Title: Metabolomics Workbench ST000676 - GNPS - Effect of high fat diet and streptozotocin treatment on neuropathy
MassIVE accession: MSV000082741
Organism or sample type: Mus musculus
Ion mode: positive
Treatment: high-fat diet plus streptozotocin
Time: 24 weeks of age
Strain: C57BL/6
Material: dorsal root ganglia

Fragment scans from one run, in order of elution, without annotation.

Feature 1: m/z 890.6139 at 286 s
270.3145=83 / 890.6160=100

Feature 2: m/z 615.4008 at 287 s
143.1177=2 / 143.1588=5 / 225.1119=3 / 337.3456=2 / 555.2629=2 / 564.3530=8 / 615.4063=100

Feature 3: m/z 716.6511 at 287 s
71.0866=3 / 113.1342=2 / 149.0243=9 / 167.0326=6 / 279.1530=9 / 284.3222=2 / 298.3373=4 / 298.3531=5 / 326.3423=53 / 326.3749=100 / 391.2869=44 / 420.3224=3 / 467.3720=11 / 601.5065=4 / 618.8057=4 / 681.4816=3 / 681.5510=10 / 698.5547=9 / 716.6453=93

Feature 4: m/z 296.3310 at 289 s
121.0287=3 / 149.0236=100 / 205.0861=18 / 279.1603=19 / 296.3320=16

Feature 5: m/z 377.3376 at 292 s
59.0640=1 / 98.9727=1 / 107.0787=2 / 149.0208=2 / 160.9830=2 / 214.9523=1 / 217.0442=1 / 217.0556=5 / 256.9640=14 / 261.0318=2 / 261.0458=6 / 268.2690=1 / 316.8924=1 / 317.0356=3 / 319.3342=1 / 342.2249=1 / 342.2945=4 / 360.3282=3 / 360.3580=5 / 377.3361=100

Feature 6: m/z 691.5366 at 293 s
184.0719=9 / 301.1393=26 / 413.2639=100 / 691.5338=37

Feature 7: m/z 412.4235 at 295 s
59.0647=28 / 88.1098=3 / 100.1131=7 / 284.2915=21 / 296.3297=5 / 296.3466=4 / 301.1372=7 / 306.0403=3 / 310.2026=3 / 323.3020=8 / 323.3173=5 / 324.3187=42 / 338.3745=36 / 338.4007=4 / 341.3456=9 / 352.3573=7 / 354.3755=40 / 356.3360=4 / 359.3608=6 / 394.3784=14 / 394.4054=16 / 394.4223=10 / 394.4484=4 / 395.2845=6 / 395.3875=100

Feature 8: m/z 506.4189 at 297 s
88.1126=11 / 264.0819=2 / 320.1507=6 / 321.1502=4 / 376.2095=15 / 377.2151=26 / 432.2774=8 / 433.2781=25 / 489.3385=100 / 506.4212=16

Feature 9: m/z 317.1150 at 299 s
83.0889=1 / 89.1165=1 / 163.1110=10 / 174.0744=1 / 256.9577=2 / 256.9649=8 / 300.1483=1 / 317.1127=100

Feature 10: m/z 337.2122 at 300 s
57.0720=4 / 59.0631=100 / 67.0557=3 / 71.0878=3 / 81.0732=4 / 95.0885=2 / 109.1015=3 / 123.1167=2 / 249.2617=2 / 267.2666=6 / 279.0864=8 / 319.3356=8 / 337.2134=75

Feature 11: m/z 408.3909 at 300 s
57.0714=2 / 71.0869=3 / 113.1333=3 / 149.0232=100 / 167.0331=15 / 261.1494=3 / 279.1561=10 / 391.2841=73 / 408.3941=7

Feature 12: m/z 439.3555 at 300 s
59.0631=12 / 88.1134=84 / 123.1106=8 / 140.1442=4 / 155.0246=4 / 268.3001=23 / 317.0443=6 / 326.3423=6 / 352.3525=100 / 352.3771=38 / 422.3588=14 / 422.4110=14

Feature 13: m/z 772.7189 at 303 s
270.3131=9 / 382.3809=4 / 382.4415=100 / 587.5030=3 / 600.5125=2 / 712.4391=2 / 772.7104=22

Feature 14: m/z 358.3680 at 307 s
254.2822=10 / 256.3004=20 / 256.9626=2 / 272.2932=19 / 338.3728=5 / 340.3778=100 / 341.0923=13 / 341.3603=5

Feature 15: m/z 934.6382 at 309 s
259.1640=1 / 415.1697=3 / 471.2425=5 / 527.2974=8 / 563.2197=1 / 563.2557=1 / 581.2416=4 / 583.3607=2 / 619.2682=1 / 619.2949=2 / 623.4988=1 / 630.4556=1 / 637.2979=8 / 639.4331=1 / 675.3538=6 / 693.3668=11 / 731.3992=2 / 731.4234=4 / 749.4255=17 / 787.4761=2 / 805.4788=3 / 805.5106=2 / 843.5355=1 / 861.5443=3 / 899.5840=1 / 917.5699=1 / 917.6274=1 / 934.6397=100

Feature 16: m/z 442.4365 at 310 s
58.0736=2 / 59.0627=14 / 88.1143=5 / 89.1154=3 / 102.1248=1 / 109.0942=1 / 127.1476=4 / 155.0317=1 / 159.1107=3 / 165.0919=3 / 165.1055=1 / 213.1212=3 / 247.2378=3 / 282.3201=5 / 296.2981=11 / 314.2983=4 / 369.3811=1 / 383.3177=4 / 384.3823=11 / 407.2488=7 / 407.2617=7 / 407.3887=8 / 424.3742=6 / 424.4585=6 / 425.3533=10 / 425.3718=8 / 425.4061=6 / 442.4331=100

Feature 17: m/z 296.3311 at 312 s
121.0278=2 / 149.0236=100 / 205.0856=17 / 279.1593=19 / 296.3322=41

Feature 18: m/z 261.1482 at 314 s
98.9739=91 / 98.9841=14 / 140.0020=51 / 141.0105=17 / 158.9899=9 / 159.0344=45 / 159.9984=100 / 160.0381=9 / 201.0247=20 / 201.0607=71 / 219.1001=21

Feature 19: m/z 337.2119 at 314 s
59.0631=100 / 267.2705=3 / 279.0997=3 / 337.2128=61

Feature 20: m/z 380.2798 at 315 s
60.0870=4 / 102.1293=100 / 251.0513=7 / 298.3042=10 / 298.3224=5 / 322.3402=4 / 363.2976=3

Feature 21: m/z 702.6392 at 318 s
124.9992=2 / 184.0726=84 / 185.0750=15 / 312.3623=100 / 684.5491=4

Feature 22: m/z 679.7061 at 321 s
184.0729=4 / 312.3636=2 / 340.3581=100 / 679.7103=27

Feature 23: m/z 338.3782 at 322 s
55.0563=1 / 59.0628=8 / 60.0665=1 / 60.0826=1 / 60.0886=1 / 69.0714=1 / 81.0702=1 / 83.0870=1 / 97.1058=1 / 100.0787=2 / 111.1189=1 / 201.0589=1 / 205.0856=1 / 255.1469=1 / 256.2686=2 / 279.1722=1 / 303.3074=2 / 321.3114=4 / 338.3766=100

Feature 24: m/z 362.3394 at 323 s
167.1078=1 / 240.9876=1 / 250.0860=1 / 253.2094=1 / 277.2235=2 / 295.2199=3 / 302.1511=1 / 309.2454=3 / 327.1762=4 / 327.2192=1 / 327.2536=11 / 327.2945=1 / 345.2693=11 / 362.3398=100

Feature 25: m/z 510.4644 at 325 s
59.0633=25 / 104.1069=6 / 119.0332=7 / 184.0693=7 / 184.0788=11 / 264.2668=11 / 312.3667=17 / 314.3698=3 / 450.3364=11 / 452.4072=4 / 469.3315=100 / 475.4600=15 / 492.3358=7 / 492.4943=21 / 493.3996=17

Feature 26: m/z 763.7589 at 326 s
184.0730=16 / 312.3627=61 / 313.3592=2 / 367.2826=4 / 452.4086=2 / 575.5131=3 / 577.5095=5 / 578.5097=14 / 704.5187=8 / 705.5256=100 / 746.5037=4 / 746.5266=3 / 747.4987=3 / 763.7645=34

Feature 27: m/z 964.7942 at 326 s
312.3639=44 / 964.7911=100

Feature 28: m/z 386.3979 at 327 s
58.0637=1 / 61.0317=1 / 74.0980=2 / 95.0907=1 / 158.1531=1 / 182.1918=1 / 256.2626=1 / 270.2852=2 / 280.2992=10 / 281.3013=1 / 282.3152=14 / 298.3118=10 / 299.1492=1 / 301.1482=2 / 316.3218=3 / 326.3379=5 / 327.0861=6 / 368.3288=1 / 368.3549=21 / 368.3824=4 / 369.1289=5 / 369.2470=1 / 369.3398=1 / 369.3550=6 / 369.3860=3 / 386.3981=100

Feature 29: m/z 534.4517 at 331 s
59.0626=2 / 88.1133=72 / 181.0939=3 / 256.3059=3 / 307.1064=3 / 397.0367=4 / 406.4096=4 / 419.2345=13 / 439.1172=3 / 475.3014=15 / 476.4458=8 / 517.3137=9 / 517.3459=5 / 534.4561=100

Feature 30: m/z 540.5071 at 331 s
59.0626=12 / 60.0796=3 / 88.1134=4 / 89.1134=1 / 149.0627=2 / 161.0925=3 / 165.0958=1 / 191.1015=2 / 209.1133=4 / 253.1070=2 / 253.1145=2 / 312.3737=2 / 326.3758=8 / 354.3701=4 / 368.3529=5 / 424.4228=1 / 453.4273=1 / 505.3950=9 / 522.4263=1 / 522.5521=9 / 523.3332=3 / 523.3751=3 / 523.4607=9 / 538.7996=5 / 540.5136=100
